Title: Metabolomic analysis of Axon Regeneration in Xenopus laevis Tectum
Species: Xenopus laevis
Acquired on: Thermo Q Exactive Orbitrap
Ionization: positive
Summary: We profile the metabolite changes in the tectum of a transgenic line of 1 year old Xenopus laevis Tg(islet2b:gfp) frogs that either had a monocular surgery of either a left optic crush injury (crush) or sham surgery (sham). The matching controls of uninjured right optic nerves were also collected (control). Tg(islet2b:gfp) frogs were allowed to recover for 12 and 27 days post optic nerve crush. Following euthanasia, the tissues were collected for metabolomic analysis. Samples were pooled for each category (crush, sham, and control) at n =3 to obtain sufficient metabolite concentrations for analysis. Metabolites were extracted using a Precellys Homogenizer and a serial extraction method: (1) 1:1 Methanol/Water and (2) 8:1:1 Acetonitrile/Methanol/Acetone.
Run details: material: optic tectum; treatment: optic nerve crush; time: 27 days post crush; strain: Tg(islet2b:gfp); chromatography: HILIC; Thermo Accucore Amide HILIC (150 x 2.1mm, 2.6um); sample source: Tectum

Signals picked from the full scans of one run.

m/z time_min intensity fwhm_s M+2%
300.201 0.59 2.7e5 4 -
277.104 0.59 2.6e5 4 -
270.278 0.59 2.6e5 5 -
115.123 0.59 2.6e5 4 -
173.078 0.59 2.6e5 5 -
158.154 0.59 2.6e5 4 -
122.096 0.59 2.6e5 4 -
123.079 0.59 2.6e5 4 -
129.102 0.59 2.5e5 4 -
387.086 0.59 2.5e5 5 -
330.314 0.59 2.5e5 5 -
251.185 0.59 2.5e5 5 -
393.208 0.59 2.4e5 4 -
280.299 0.59 2.4e5 5 -
729.417 0.59 2.4e5 5 -
318.278 0.59 2.3e5 5 -
268.211 0.59 2.3e5 5 -
497.234 0.59 2.3e5 5 -
108.081 0.59 2.3e5 4 -
348.325 0.59 2.3e5 5 -
289.140 0.59 2.2e5 4 -
342.101 0.59 2.2e5 5 -
581.364 0.59 2.2e5 4 -
127.123 0.59 2.1e5 4 -
328.232 0.59 2.0e5 5 -
453.208 0.59 2.0e5 5 -
495.089 0.59 2.0e5 5 -
432.279 0.59 1.9e5 5 -
425.286 0.59 1.9e5 5 -
221.185 0.59 1.9e5 4 -
773.442 0.59 1.9e5 5 -
444.330 0.59 1.9e5 5 -
156.042 0.59 1.8e5 4 -
476.305 0.59 1.8e5 5 -
222.169 0.59 1.8e5 5 -
155.154 0.59 1.8e5 5 -
136.112 0.59 1.8e5 5 -
301.074 0.59 1.8e5 6 -
752.513 0.59 1.8e5 4 -
129.138 0.59 1.8e5 5 -
195.122 0.59 1.8e5 4 -
150.127 0.59 1.7e5 5 -
342.336 0.59 1.7e5 5 -
188.164 0.59 1.7e5 6 -
403.192 0.59 1.7e5 6 -
99.092 0.59 1.7e5 5 -
625.391 0.59 1.7e5 4 -
465.260 0.59 1.7e5 5 -
172.169 0.59 1.6e5 4 -
437.234 0.59 1.6e5 5 -
144.138 0.59 1.6e5 5 -
449.286 0.59 1.6e5 4 -
228.232 0.59 1.6e5 6 -
116.143 0.59 1.6e5 5 -
109.076 0.59 1.5e5 5 -
254.283 0.59 1.5e5 4 -
405.052 0.59 1.5e5 6 -
541.260 0.59 1.5e5 4 -
200.200 0.59 1.5e5 6 -
380.176 0.59 1.5e5 7 -
228.268 0.59 1.4e5 5 -
165.138 0.59 1.4e5 6 -
350.166 0.59 1.4e5 6 -
479.094 0.59 1.4e5 5 -
669.416 0.59 1.4e5 5 -
294.278 0.59 1.4e5 5 -
405.260 0.59 1.4e5 6 -
106.086 0.59 1.4e5 4 -
472.362 0.59 1.3e5 6 -
117.102 0.59 1.3e5 5 -
174.148 0.59 1.3e5 5 -
160.133 0.59 1.3e5 4 -
148.133 0.59 1.3e5 5 -
120.081 0.59 1.3e5 6 -
326.253 0.59 1.2e5 4 -
186.185 0.59 1.2e5 5 -
196.144 0.59 1.2e5 4 -
388.393 0.59 1.2e5 10 -
270.315 0.59 1.2e5 5 -
516.388 0.59 1.2e5 5 -
108.058 0.59 1.2e5 4 -
224.175 0.59 1.2e5 5 -
481.261 0.59 1.1e5 4 -
197.164 0.59 1.1e5 5 -
329.171 0.59 1.1e5 4 -
271.151 0.59 1.1e5 5 -
106.065 0.59 1.1e5 5 -
143.118 0.59 1.1e5 5 -
202.180 0.59 1.1e5 4 -
124.087 0.59 1.0e5 6 -
242.925 0.59 1.0e5 4 -
511.084 0.59 1.0e5 5 -
408.244 0.59 1.0e5 6 -
277.077 0.59 1.0e5 8 -
176.139 0.59 1.0e5 4 -
428.336 0.59 1.0e5 8 -
88.076 0.59 1.0e5 8 -
347.182 0.59 9.9e4 4 -
178.122 0.59 9.4e4 4 -
183.149 0.59 9.2e4 5 -
